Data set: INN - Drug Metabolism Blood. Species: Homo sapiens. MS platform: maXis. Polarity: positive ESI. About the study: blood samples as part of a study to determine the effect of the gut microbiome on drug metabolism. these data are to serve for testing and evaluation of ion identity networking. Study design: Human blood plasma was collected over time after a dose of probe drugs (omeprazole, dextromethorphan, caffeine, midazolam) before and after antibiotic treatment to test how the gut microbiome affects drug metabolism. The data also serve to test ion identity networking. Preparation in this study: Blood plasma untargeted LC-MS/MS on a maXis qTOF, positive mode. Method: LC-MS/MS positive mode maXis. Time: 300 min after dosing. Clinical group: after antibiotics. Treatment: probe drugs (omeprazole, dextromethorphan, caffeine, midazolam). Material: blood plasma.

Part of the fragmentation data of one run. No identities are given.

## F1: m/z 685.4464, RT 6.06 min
m/e | Rel. Int.
----- | -----
682.4882 | 673
681.6864 | 890
676.7249 | 869
653.3088 | 652
647.4892 | 673
623.4191 | 717
617.4073 | 760
609.3947 | 804
571.3867 | 695
568.1607 | 717
545.4149 | 630
513.3228 | 717
457.0984 | 695
437.0215 | 717
436.3894 | 739
429.0928 | 673
381.0992 | 630
329.1746 | 760
190.9068 | 673
184.0807 | 999
179.1097 | 739
168.0541 | 717

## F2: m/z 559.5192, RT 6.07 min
m/e | Rel. Int.
----- | -----
559.5196 | 999
557.8112 | 12
557.4487 | 43
557.3860 | 12
545.5020 | 13
545.4607 | 12
543.4855 | 21
541.4690 | 18
523.4441 | 12
502.4697 | 17
439.4441 | 16
437.4365 | 44
437.3487 | 10
419.4362 | 22
415.3502 | 13
307.2665 | 16
283.2673 | 13
279.2406 | 11
277.2232 | 12
192.1804 | 12
185.1620 | 12
157.1224 | 15

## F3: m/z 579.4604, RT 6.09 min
m/e | Rel. Int.
----- | -----
579.4611 | 999
577.4824 | 429
577.4432 | 270
576.4740 | 126
562.5034 | 136
561.4915 | 256
560.4794 | 268
559.4745 | 947
545.4890 | 264
544.4807 | 106
543.4811 | 251
542.4645 | 113
541.4645 | 220
527.4868 | 109
449.3618 | 97
435.3507 | 109
419.3925 | 209
405.3750 | 272
391.3537 | 140
279.2377 | 182
189.1105 | 110
173.1178 | 125

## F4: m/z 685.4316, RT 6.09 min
m/e | Rel. Int.
----- | -----
685.4336 | 999
682.3922 | 78
651.4202 | 61
645.4387 | 72
626.4400 | 85
617.4159 | 85
558.2937 | 78
488.7670 | 76
353.1492 | 61
342.7846 | 68
339.1939 | 68
317.2389 | 55
317.2085 | 102
242.8575 | 59
229.0788 | 76
223.2068 | 57
221.0833 | 57
204.0883 | 61
201.0438 | 68
184.0755 | 90
175.0360 | 66
143.0220 | 65

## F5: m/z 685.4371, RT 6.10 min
m/e | Rel. Int.
----- | -----
685.4360 | 999
683.4285 | 173
645.4308 | 55
636.7478 | 58
607.0115 | 50
599.4289 | 56
592.8027 | 50
568.4132 | 66
539.2431 | 53
522.4189 | 45
475.2156 | 49
394.0690 | 49
392.1956 | 53
355.1761 | 75
353.1787 | 66
321.3170 | 61
319.1222 | 45
317.2059 | 82
295.1166 | 52
281.2457 | 55
263.0543 | 52
184.0726 | 99

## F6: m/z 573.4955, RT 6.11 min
m/e | Rel. Int.
----- | -----
571.4255 | 352
570.4166 | 272
560.4775 | 212
559.4736 | 999
557.4609 | 200
535.4806 | 168
524.4724 | 184
449.3531 | 236
439.3633 | 208
436.3848 | 244
417.3288 | 168
405.3682 | 240
405.3430 | 168
373.1446 | 148
320.2194 | 160
309.2774 | 148
275.2848 | 168
265.2173 | 204
253.2575 | 144
207.9789 | 164
151.1487 | 180
140.0675 | 140

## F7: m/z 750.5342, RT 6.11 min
m/e | Rel. Int.
----- | -----
750.5422 | 449
747.5946 | 117
746.5101 | 112
713.3317 | 136
709.3667 | 109
642.4458 | 99
613.5130 | 99
579.5362 | 92
579.4584 | 392
564.4693 | 102
549.4745 | 102
388.2934 | 102
385.2864 | 176
362.2799 | 114
361.2722 | 999
233.2314 | 102
197.9108 | 97
184.0737 | 208
179.1102 | 94
162.9126 | 92
133.1050 | 117
81.0702 | 92

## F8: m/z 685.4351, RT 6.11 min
m/e | Rel. Int.
----- | -----
685.4356 | 999
646.4255 | 35
645.4429 | 42
643.3753 | 28
629.4446 | 37
621.6904 | 30
618.3959 | 29
609.4124 | 39
579.2184 | 35
560.2043 | 31
559.5139 | 45
507.4899 | 33
420.2332 | 30
383.2607 | 30
373.1851 | 35
254.2581 | 29
250.2563 | 29
240.9921 | 31
215.0255 | 28
190.9039 | 37
184.0696 | 39
158.9841 | 38

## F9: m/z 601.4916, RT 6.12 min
m/e | Rel. Int.
----- | -----
599.4651 | 999
599.3934 | 71
598.4516 | 123
562.5120 | 61
531.2377 | 51
480.3382 | 45
335.1409 | 50
322.1868 | 75
319.2293 | 81
300.2545 | 106
299.2584 | 120
282.8114 | 45
282.2485 | 46
281.8978 | 55
281.2521 | 95
279.2237 | 56
245.2182 | 71
195.0998 | 45
191.1895 | 59
165.1703 | 46
155.1450 | 43
110.1037 | 46

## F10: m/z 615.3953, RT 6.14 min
m/e | Rel. Int.
----- | -----
615.4036 | 414
613.4704 | 316
613.3848 | 576
560.4714 | 307
559.5115 | 311
551.0679 | 163
499.3672 | 181
485.3486 | 158
341.2077 | 348
339.2496 | 999
338.2491 | 200
337.1736 | 358
323.1537 | 158
321.2425 | 246
319.2288 | 372
312.0737 | 181
295.1129 | 167
279.2367 | 163
261.2271 | 223
151.1505 | 279
138.0588 | 191
83.0870 | 251

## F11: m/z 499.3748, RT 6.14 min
m/e | Rel. Int.
----- | -----
499.3734 | 999
497.3836 | 109
496.3651 | 102
479.4516 | 168
475.3756 | 93
462.4343 | 84
461.4145 | 102
438.3427 | 99
412.2086 | 90
409.3433 | 90
405.4173 | 99
395.2134 | 121
383.1582 | 118
361.2741 | 133
285.8260 | 78
284.8065 | 186
271.1161 | 84
269.0838 | 90
264.9883 | 87
197.0850 | 105
188.0001 | 93
80.9479 | 121

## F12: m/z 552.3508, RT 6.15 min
m/e | Rel. Int.
----- | -----
550.6285 | 999
549.3412 | 74
534.4589 | 87
533.4620 | 99
532.4407 | 52
516.4552 | 72
515.4564 | 48
513.3220 | 52
511.3250 | 62
501.4643 | 146
489.4188 | 45
480.4450 | 50
383.3054 | 62
315.3087 | 57
307.2043 | 67
281.1348 | 44
279.2164 | 44
263.2372 | 82
255.0918 | 79
248.2197 | 44
239.1254 | 59
147.1212 | 58

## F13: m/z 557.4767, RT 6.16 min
m/e | Rel. Int.
----- | -----
557.4818 | 181
555.4313 | 331
543.4691 | 191
541.4519 | 225
531.3441 | 184
521.3628 | 218
519.4803 | 225
501.4645 | 266
438.4336 | 372
437.4364 | 999
419.4378 | 327
401.4136 | 170
333.2782 | 170
299.2998 | 167
279.2324 | 170
263.2092 | 191
251.2432 | 280
213.1849 | 249
205.1957 | 164
171.1373 | 170
167.1460 | 164
139.1090 | 232

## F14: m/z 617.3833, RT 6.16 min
m/e | Rel. Int.
----- | -----
615.5807 | 719
615.4628 | 459
614.4592 | 91
614.3735 | 63
601.4737 | 77
540.0090 | 179
504.2784 | 69
403.3614 | 66
381.2660 | 74
341.1998 | 114
340.2540 | 199
339.2536 | 999
339.1606 | 97
337.2341 | 166
337.1721 | 271
319.2285 | 85
303.2300 | 95
277.9021 | 65
264.2466 | 65
233.0322 | 65
141.0930 | 62
82.9486 | 63

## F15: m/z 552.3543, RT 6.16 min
m/e | Rel. Int.
----- | -----
550.6276 | 999
549.4499 | 86
549.4272 | 87
549.3436 | 75
517.4579 | 154
515.4436 | 95
490.4725 | 102
489.4622 | 89
487.4534 | 132
461.4350 | 65
459.4746 | 65
437.3092 | 68
426.3610 | 62
415.3581 | 65
381.0171 | 68
295.2766 | 95
282.2734 | 62
279.2313 | 70
233.2275 | 91
187.0009 | 81
133.1031 | 64
123.1212 | 71

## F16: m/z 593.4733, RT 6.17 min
m/e | Rel. Int.
----- | -----
593.4747 | 999
591.4576 | 905
590.4305 | 169
531.3489 | 104
511.3186 | 136
434.2790 | 85
411.3586 | 104
357.2099 | 94
339.2466 | 177
337.2347 | 309
328.3366 | 106
327.3351 | 173
319.2229 | 203
310.3395 | 90
310.3109 | 301
301.1343 | 85
299.2599 | 149
283.2751 | 96
279.2293 | 395
263.2410 | 128
185.0096 | 122
123.1191 | 195

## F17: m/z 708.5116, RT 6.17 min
m/e | Rel. Int.
----- | -----
708.5114 | 477
706.4853 | 115
705.5255 | 152
670.3505 | 103
665.4838 | 140
664.4526 | 282
663.4490 | 999
647.2858 | 109
624.6385 | 146
608.3967 | 131
607.3891 | 474
551.3287 | 322
496.2733 | 109
495.2696 | 255
467.1728 | 97
374.2238 | 100
319.2319 | 97
297.0925 | 103
286.8042 | 97
264.1511 | 115
247.1768 | 134
177.1630 | 100

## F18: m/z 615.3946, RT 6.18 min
m/e | Rel. Int.
----- | -----
615.3859 | 140
613.4445 | 503
611.8920 | 180
559.5162 | 140
542.4996 | 132
441.3280 | 235
413.9854 | 132
339.2539 | 999
338.1731 | 143
337.2350 | 261
337.1781 | 290
332.1563 | 176
321.1173 | 162
317.2124 | 187
311.1321 | 125
302.0114 | 132
279.2368 | 283
230.8984 | 154
209.1536 | 242
189.1104 | 151
151.1441 | 136
129.0895 | 125

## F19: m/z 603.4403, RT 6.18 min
m/e | Rel. Int.
----- | -----
603.4395 | 572
601.4761 | 999
600.4674 | 302
600.0938 | 40
587.5348 | 42
586.5132 | 42
559.9282 | 51
556.4740 | 60
545.3452 | 46
542.3569 | 49
528.4705 | 46
527.3879 | 42
438.2050 | 44
353.1645 | 46
321.1996 | 40
300.2739 | 64
279.2405 | 82
267.1348 | 54
203.1432 | 67
198.1547 | 78
163.1365 | 40
113.1319 | 40

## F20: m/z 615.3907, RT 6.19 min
m/e | Rel. Int.
----- | -----
560.3227 | 147
541.4850 | 174
531.3177 | 190
339.2526 | 616
339.1623 | 612
338.1739 | 318
337.2353 | 999
337.1678 | 147
335.1519 | 155
321.2469 | 139
319.2304 | 194
317.2040 | 139
279.2352 | 232
239.0569 | 217
225.1207 | 182
213.0538 | 194
191.0040 | 163
184.8891 | 306
177.1333 | 170
170.9949 | 151
152.1546 | 155
137.1303 | 147

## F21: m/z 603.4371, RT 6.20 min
m/e | Rel. Int.
----- | -----
603.4393 | 684
601.4816 | 999
600.4739 | 414
600.3216 | 43
599.5192 | 31
599.4628 | 45
585.5093 | 35
583.4636 | 43
563.3826 | 36
561.3565 | 29
463.3518 | 29
458.3428 | 54
374.1866 | 27
337.1637 | 31
335.1515 | 29
324.2022 | 92
323.1905 | 32
309.1342 | 34
205.0874 | 26
203.0293 | 27
123.9446 | 27
81.0714 | 26

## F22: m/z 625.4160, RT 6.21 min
m/e | Rel. Int.
----- | -----
625.4247 | 158
623.4912 | 24
623.4171 | 54
623.3689 | 23
623.3123 | 24
623.0336 | 316
622.5078 | 26
622.0305 | 999
621.9282 | 21
607.4706 | 18
558.0222 | 33
542.0166 | 28
541.2083 | 19
540.0074 | 29
413.9768 | 17
411.9808 | 18
393.9708 | 21
354.9791 | 20
343.2146 | 18
325.2793 | 17
267.9319 | 21
201.0189 | 18

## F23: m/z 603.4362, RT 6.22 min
m/e | Rel. Int.
----- | -----
603.4440 | 911
601.4802 | 999
601.4338 | 450
601.3535 | 81
601.2731 | 169
600.4581 | 396
584.4716 | 94
567.2268 | 75
566.4622 | 79
529.4831 | 102
468.7107 | 69
349.1302 | 73
339.2523 | 69
334.2093 | 90
325.2106 | 71
324.1993 | 129
309.1106 | 102
307.2002 | 71
304.9811 | 77
301.2155 | 98
267.1384 | 83
140.0656 | 73

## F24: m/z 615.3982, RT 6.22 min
m/e | Rel. Int.
----- | -----
615.4022 | 333
613.4421 | 179
613.4008 | 136
602.2919 | 127
599.4473 | 166
570.0222 | 121
504.2409 | 154
366.2531 | 148
341.1990 | 160
339.2533 | 236
339.1657 | 279
337.2386 | 475
337.1697 | 999
335.1570 | 212
279.2280 | 218
277.1553 | 154
213.0533 | 136
199.0481 | 121
186.0146 | 118
172.1329 | 145
169.0165 | 188
123.1192 | 121

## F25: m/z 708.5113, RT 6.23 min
m/e | Rel. Int.
----- | -----
708.5148 | 659
665.4584 | 215
664.4545 | 708
663.4561 | 999
637.3882 | 106
609.3972 | 118
608.5743 | 87
608.3843 | 251
607.3882 | 773
552.3310 | 287
551.3281 | 610
548.6603 | 87
496.2689 | 224
495.2670 | 298
439.2062 | 207
384.1512 | 66
383.1491 | 104
332.8008 | 78
329.9747 | 65
317.2055 | 66
285.2601 | 63
109.0803 | 78

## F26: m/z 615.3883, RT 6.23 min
m/e | Rel. Int.
----- | -----
615.3824 | 277
613.4619 | 302
613.4354 | 366
606.3793 | 227
577.4091 | 222
558.1613 | 257
447.3820 | 232
432.1823 | 203
341.1968 | 257
339.1599 | 267
337.2285 | 356
337.1662 | 999
335.1546 | 277
282.1969 | 218
279.2351 | 356
257.1152 | 183
217.0374 | 198
211.0532 | 183
209.1573 | 178
163.1504 | 178
156.9814 | 237
152.0668 | 218

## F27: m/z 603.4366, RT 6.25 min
m/e | Rel. Int.
----- | -----
603.4318 | 592
601.4785 | 999
601.4044 | 120
600.4648 | 340
556.8083 | 66
529.4567 | 66
447.7155 | 75
413.1676 | 70
339.2879 | 72
335.2837 | 77
322.2433 | 145
301.2173 | 75
291.1095 | 72
288.1146 | 85
271.1451 | 83
245.1380 | 85
235.0677 | 66
228.9987 | 92
215.8903 | 77
177.1127 | 110
157.9996 | 107
153.9847 | 70

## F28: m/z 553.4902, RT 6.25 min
m/e | Rel. Int.
----- | -----
551.6313 | 866
551.3703 | 144
550.6286 | 999
550.5574 | 93
540.6587 | 88
540.4191 | 75
537.4741 | 79
536.4711 | 82
535.4882 | 109
531.2183 | 89
518.4646 | 161
517.4615 | 240
501.4636 | 180
489.4748 | 242
444.1524 | 86
405.3742 | 100
326.1498 | 72
229.1965 | 70
216.9249 | 75
111.0785 | 75
81.0690 | 74
80.9459 | 112

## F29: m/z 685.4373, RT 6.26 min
m/e | Rel. Int.
----- | -----
685.4370 | 999
683.3671 | 6
184.0726 | 5

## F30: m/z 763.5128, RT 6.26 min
m/e | Rel. Int.
----- | -----
763.5046 | 67
761.5936 | 92
760.5789 | 64
749.2908 | 85
725.3558 | 60
663.4884 | 93
647.4335 | 71
643.4232 | 73
626.5349 | 116
625.5308 | 62
623.5033 | 74
601.4969 | 137
597.4459 | 62
593.3388 | 104
579.4191 | 64
527.4033 | 60
315.9860 | 64
301.2197 | 86
184.0737 | 225
175.0379 | 76
101.0707 | 999
98.0703 | 59

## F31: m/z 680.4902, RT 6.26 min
m/e | Rel. Int.
----- | -----
672.2412 | 116
664.4583 | 608
663.4493 | 999
663.3771 | 119
643.4890 | 122
643.4422 | 157
637.4435 | 113
636.4332 | 110
626.4153 | 125
608.3928 | 285
607.3921 | 800
551.3267 | 448
496.2753 | 243
495.2669 | 551
361.2390 | 163
361.1470 | 101
342.7805 | 205
339.2877 | 110
327.0781 | 136
262.0351 | 101
198.1162 | 107
99.8691 | 104

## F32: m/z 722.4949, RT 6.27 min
m/e | Rel. Int.
----- | -----
719.5640 | 27
687.4373 | 24
686.4404 | 392
685.4368 | 999
683.4001 | 19
682.8848 | 17
664.4641 | 92
663.4504 | 196
639.6440 | 18
608.3990 | 17
607.3882 | 52
603.4386 | 24
581.4416 | 19
553.3550 | 18
552.3319 | 36
551.3313 | 62
495.2743 | 45
471.3085 | 21
464.4045 | 17
364.2657 | 25
361.2757 | 36
147.0743 | 17

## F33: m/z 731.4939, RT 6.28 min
m/e | Rel. Int.
----- | -----
729.6021 | 54
688.4521 | 196
687.4474 | 999
686.6720 | 55
686.4450 | 888
685.4229 | 52
661.4387 | 69
593.4485 | 98
581.3535 | 62
567.3536 | 64
565.4090 | 65
551.3312 | 52
501.1751 | 78
431.3241 | 65
430.9615 | 75
397.1101 | 55
390.0536 | 59
337.2372 | 59
208.8885 | 51
190.9008 | 57
184.0735 | 309
149.0986 | 54

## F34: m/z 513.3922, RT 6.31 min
m/e | Rel. Int.
----- | -----
513.3864 | 999
511.3825 | 75
510.2632 | 96
494.7119 | 69
479.2777 | 72
442.4597 | 69
373.2334 | 72
360.7733 | 102
346.9860 | 57
301.1803 | 75
283.2628 | 90
257.2707 | 117
229.8796 | 78
180.8712 | 105
119.0864 | 75
99.0451 | 60
80.9384 | 102

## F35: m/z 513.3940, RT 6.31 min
m/e | Rel. Int.
----- | -----
513.3912 | 999
511.4776 | 70
492.8408 | 82
484.2821 | 95
471.4234 | 67
448.9626 | 108
438.2814 | 92
417.8703 | 117
365.7940 | 79
345.1341 | 130
342.3171 | 95
339.2993 | 105
311.2190 | 79
310.8434 | 98
282.2518 | 76
266.2967 | 105
248.2436 | 120
175.0376 | 155
157.0562 | 89
156.9872 | 63
101.0706 | 95
82.9457 | 133

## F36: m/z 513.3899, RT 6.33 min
m/e | Rel. Int.
----- | -----
513.3934 | 999
511.2874 | 124
497.4430 | 75
475.4558 | 97
440.4250 | 56
428.2255 | 70
391.1652 | 64
330.2403 | 124
285.8253 | 70
256.2694 | 75
232.9763 | 94
216.9166 | 89
201.0532 | 75
181.9524 | 54
166.0814 | 64
151.0009 | 126
80.9489 | 269

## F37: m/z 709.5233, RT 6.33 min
m/e | Rel. Int.
----- | -----
709.5229 | 238
706.4842 | 79
705.5883 | 71
666.4524 | 84
665.4609 | 131
664.4567 | 442
663.4510 | 999
645.4520 | 87
608.3867 | 171
607.3896 | 332
552.3477 | 66
551.3283 | 368
540.4530 | 67
496.2721 | 210
495.2653 | 419
440.2115 | 66
439.1985 | 136
407.1433 | 80
385.1634 | 72
210.1518 | 66
208.8938 | 72
76.9907 | 61

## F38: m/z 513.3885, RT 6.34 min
m/e | Rel. Int.
----- | -----
513.3865 | 999
511.2801 | 64
511.2286 | 76
510.4381 | 95
510.3823 | 55
499.4668 | 55
481.3607 | 64
470.4465 | 66
467.3413 | 76
462.2523 | 98
431.3874 | 64
413.2714 | 64
400.7414 | 78
374.8029 | 68
342.7757 | 91
283.2398 | 74
281.2520 | 55
257.2714 | 93
256.2624 | 72
197.0770 | 85
175.0325 | 70
153.0201 | 57

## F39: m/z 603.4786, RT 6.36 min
m/e | Rel. Int.
----- | -----
601.4824 | 999
600.4818 | 149
600.4153 | 114
563.3994 | 104
561.3621 | 253
557.4999 | 128
543.3331 | 104
525.3450 | 107
498.9176 | 101
490.3973 | 104
451.3057 | 101
415.2350 | 97
352.1861 | 104
309.9648 | 121
284.8064 | 118
277.2155 | 128
276.2730 | 104
261.1186 | 101
195.1032 | 111
186.0171 | 160
166.9189 | 121
123.1153 | 128

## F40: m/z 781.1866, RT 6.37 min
m/e | Rel. Int.
----- | -----
781.1880 | 999
619.4953 | 34
617.4664 | 50
607.3922 | 37
563.8788 | 33
447.1092 | 39
445.1203 | 69
429.0862 | 36
374.1039 | 44
373.0959 | 34
372.1030 | 101
371.0964 | 54
357.0694 | 37
356.0722 | 63
355.0604 | 57
300.0705 | 31
299.0631 | 31
297.0821 | 76
281.0487 | 45
223.0655 | 71
184.0756 | 552
124.0881 | 39

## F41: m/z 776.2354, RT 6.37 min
m/e | Rel. Int.
----- | -----
733.2701 | 182
605.5079 | 263
503.1094 | 225
446.1142 | 185
445.1191 | 545
429.0903 | 301
387.2762 | 163
374.1000 | 185
372.1004 | 335
371.1085 | 999
360.0278 | 172
357.0712 | 301
356.0644 | 323
355.0710 | 589
341.0125 | 191
301.0580 | 172
299.0675 | 417
285.0117 | 191
281.0475 | 360
266.9985 | 225
223.0599 | 257
184.0719 | 699

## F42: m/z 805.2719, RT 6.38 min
m/e | Rel. Int.
----- | -----
803.5260 | 154
802.5093 | 131
801.5723 | 102
699.3140 | 105
685.4892 | 128
651.4819 | 116
639.4713 | 102
635.4843 | 168
625.5281 | 229
575.5004 | 119
559.4419 | 107
553.3414 | 102
541.3681 | 119
308.8101 | 128
303.0121 | 122
299.1205 | 107
293.1691 | 157
190.8965 | 163
184.0735 | 999
154.8339 | 163
146.9881 | 99
138.9048 | 102

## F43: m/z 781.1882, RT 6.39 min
m/e | Rel. Int.
----- | -----
781.1887 | 999
779.2757 | 56
777.2353 | 38
637.4498 | 47
448.1093 | 46
446.1189 | 55
445.1393 | 39
373.1059 | 84
372.1058 | 127
371.1044 | 256
360.0264 | 41
359.0394 | 50
357.0658 | 57
356.0901 | 41
355.0733 | 93
305.0193 | 36
299.0629 | 63
238.9627 | 39
224.0616 | 46
186.0792 | 57
184.0745 | 685
124.0873 | 57

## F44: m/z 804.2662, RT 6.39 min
m/e | Rel. Int.
----- | -----
802.5253 | 223
802.1511 | 129
745.3820 | 179
725.3250 | 110
646.4170 | 118
639.3771 | 102
637.4307 | 127
635.2932 | 116
620.4728 | 94
619.4648 | 135
577.7842 | 110
557.2522 | 94
551.3053 | 157
540.8900 | 110
491.0751 | 129
467.7748 | 94
463.3766 | 118
369.3545 | 96
352.7994 | 176
185.0751 | 165
184.0744 | 999
168.0323 | 99

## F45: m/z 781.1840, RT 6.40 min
m/e | Rel. Int.
----- | -----
781.1895 | 999
779.3372 | 53
778.2969 | 54
747.6133 | 61
676.2404 | 50
445.1160 | 51
430.0938 | 74
400.7482 | 62
387.2738 | 57
374.1001 | 61
373.0968 | 246
371.0939 | 169
357.0703 | 110
341.0182 | 65
339.0324 | 53
319.2321 | 50
287.0117 | 49
226.9582 | 57
185.0771 | 83
184.0736 | 803
171.1128 | 50
125.0036 | 51

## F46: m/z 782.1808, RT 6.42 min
m/e | Rel. Int.
----- | -----
782.1844 | 189
780.5529 | 263
741.3574 | 36
736.2274 | 49
734.1832 | 46
704.8445 | 38
662.4460 | 37
637.4324 | 48
618.4703 | 46
617.4946 | 68
615.4341 | 43
506.1034 | 40
387.2939 | 34
358.0654 | 34
357.0799 | 35
352.8103 | 39
297.0746 | 38
285.8178 | 61
225.0714 | 43
224.0663 | 41
184.0744 | 999
123.0925 | 34

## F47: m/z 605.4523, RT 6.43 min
m/e | Rel. Int.
----- | -----
605.4543 | 757
603.5444 | 167
603.4983 | 999
603.4352 | 347
602.4854 | 425
567.3950 | 117
564.9849 | 101
553.5253 | 98
504.8012 | 101
485.3590 | 123
360.2512 | 91
353.3090 | 98
347.0772 | 101
326.2213 | 91
270.7806 | 104
241.1196 | 176
205.0266 | 98
196.8664 | 95
194.1148 | 148
174.0621 | 101
173.1184 | 139
132.9872 | 107

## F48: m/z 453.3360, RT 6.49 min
m/e | Rel. Int.
----- | -----
453.3350 | 999
451.2215 | 70
412.9946 | 54
409.2023 | 50
389.1563 | 60
387.0481 | 100
381.3345 | 46
373.1935 | 44
372.7421 | 50
339.1778 | 64
320.8668 | 46
314.8743 | 54
303.7958 | 56
296.8070 | 54
284.8065 | 140
195.0956 | 70
190.9071 | 68
188.0348 | 54
187.0395 | 324
158.9619 | 46
128.0054 | 56
90.9745 | 60

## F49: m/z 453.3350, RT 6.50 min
m/e | Rel. Int.
----- | -----
453.3374 | 999
451.3625 | 70
451.1563 | 47
440.9640 | 61
420.3913 | 46
416.2771 | 46
406.7928 | 64
397.0483 | 53
385.1894 | 46
315.1848 | 46
284.8146 | 59
269.0656 | 43
244.8447 | 43
228.0698 | 44
218.9207 | 43
216.9248 | 128
206.0538 | 59
199.1633 | 55
191.1764 | 49
187.0389 | 381
185.8890 | 56
132.9879 | 62

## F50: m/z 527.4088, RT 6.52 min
m/e | Rel. Int.
----- | -----
527.4056 | 999
525.4316 | 101
460.9661 | 92
444.9841 | 98
412.8038 | 95
405.7068 | 113
386.8650 | 101
356.9741 | 89
342.7805 | 101
321.0258 | 119
311.2954 | 104
302.9905 | 89
273.0981 | 107
267.1166 | 113
265.2589 | 83
261.8873 | 89
208.9156 | 164
196.8654 | 86
192.9000 | 101
190.9044 | 749
171.1398 | 119
167.1778 | 122

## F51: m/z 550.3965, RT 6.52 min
m/e | Rel. Int.
----- | -----
550.3925 | 761
548.4545 | 477
548.4001 | 477
507.4840 | 492
505.3263 | 492
499.5461 | 477
489.4604 | 582
487.4651 | 492
485.3916 | 492
399.3178 | 641
342.7754 | 492
310.8792 | 477
310.3074 | 433
295.2842 | 492
289.2905 | 582
285.8091 | 507
271.1094 | 477
236.1543 | 433
227.2039 | 477
137.1332 | 477
109.1017 | 910
90.9761 | 999

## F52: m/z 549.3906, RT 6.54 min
m/e | Rel. Int.
----- | -----
549.3924 | 999
547.3422 | 416
546.4646 | 392
502.0570 | 369
385.1883 | 701
382.7843 | 464
346.8786 | 297
342.1404 | 380
321.0819 | 392
312.8814 | 392
306.1342 | 333
298.3096 | 476
288.8429 | 452
267.9046 | 309
212.7951 | 392
201.1122 | 404
187.1539 | 392
173.1289 | 939
162.1434 | 416
139.1473 | 428
133.0854 | 488
80.9449 | 380

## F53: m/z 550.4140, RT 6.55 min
m/e | Rel. Int.
----- | -----
548.4653 | 682
545.8024 | 634
517.4649 | 999
503.8308 | 793
493.4776 | 571
461.4638 | 523
461.3822 | 507
458.3542 | 539
385.1878 | 539
353.0717 | 888
284.8209 | 507
279.2380 | 444
245.8456 | 555
244.1930 | 507
243.9534 | 634
222.8737 | 618
211.1185 | 586
206.8794 | 507
205.1656 | 523
180.0907 | 523
159.0782 | 460
145.0999 | 618

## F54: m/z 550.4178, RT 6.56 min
m/e | Rel. Int.
----- | -----
550.4240 | 999
479.7415 | 358
433.1743 | 347
421.4653 | 369
391.3092 | 369
385.1538 | 391
326.8872 | 597
321.0738 | 391
298.3509 | 825
293.2380 | 564
278.2487 | 380
275.2064 | 380
194.1586 | 347
194.1089 | 347
190.9041 | 380
131.0830 | 445
123.0467 | 434
109.0951 | 380
101.0693 | 380
95.0838 | 391
90.9778 | 521
80.9485 | 575

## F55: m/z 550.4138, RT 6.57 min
m/e | Rel. Int.
----- | -----
548.4730 | 393
548.3622 | 415
547.5486 | 640
499.4919 | 382
454.3481 | 415
353.1473 | 404
329.8222 | 483
318.2470 | 370
298.3517 | 595
265.1953 | 471
261.9767 | 393
217.9279 | 539
199.1453 | 370
195.1119 | 415
190.8790 | 460
185.1190 | 471
173.1333 | 999
159.1168 | 393
137.0632 | 404
123.1137 | 404
105.0684 | 415
90.9765 | 427

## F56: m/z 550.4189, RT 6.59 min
m/e | Rel. Int.
----- | -----
550.4168 | 999
547.4509 | 254
516.4857 | 303
487.4688 | 248
459.3524 | 460
416.1305 | 266
305.2323 | 218
286.1830 | 242
282.2742 | 291
253.2163 | 242
226.9564 | 279
216.9248 | 242
191.9106 | 212
189.1577 | 212
185.1341 | 206
183.1234 | 230
181.1004 | 224
170.0972 | 236
149.0966 | 236
136.1194 | 236
119.0865 | 321
95.0847 | 454

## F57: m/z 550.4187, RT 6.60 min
m/e | Rel. Int.
----- | -----
548.4724 | 688
513.4322 | 472
501.5002 | 526
459.3631 | 580
458.3494 | 999
363.3065 | 486
305.2388 | 513
298.3629 | 553
273.1583 | 500
268.8597 | 513
266.1965 | 621
258.8032 | 500
220.1228 | 553
213.1670 | 702
201.1687 | 594
171.1171 | 729
147.1178 | 472
145.1016 | 607
131.0868 | 459
93.0727 | 729
81.0696 | 500
80.9489 | 513

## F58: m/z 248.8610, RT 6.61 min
m/e | Rel. Int.
----- | -----
247.1716 | 78
206.1413 | 50
190.1176 | 43
166.1161 | 48
125.0936 | 107
124.0880 | 999
90.9776 | 45
80.9487 | 62

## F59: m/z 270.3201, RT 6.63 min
m/e | Rel. Int.
----- | -----
270.3170 | 999
254.2547 | 70
252.1782 | 56
205.8638 | 115
186.2204 | 113
80.9448 | 39

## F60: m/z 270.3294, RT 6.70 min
m/e | Rel. Int.
----- | -----
254.2425 | 388
230.0009 | 591
215.1484 | 673
186.2274 | 449
184.8856 | 999
172.0867 | 347
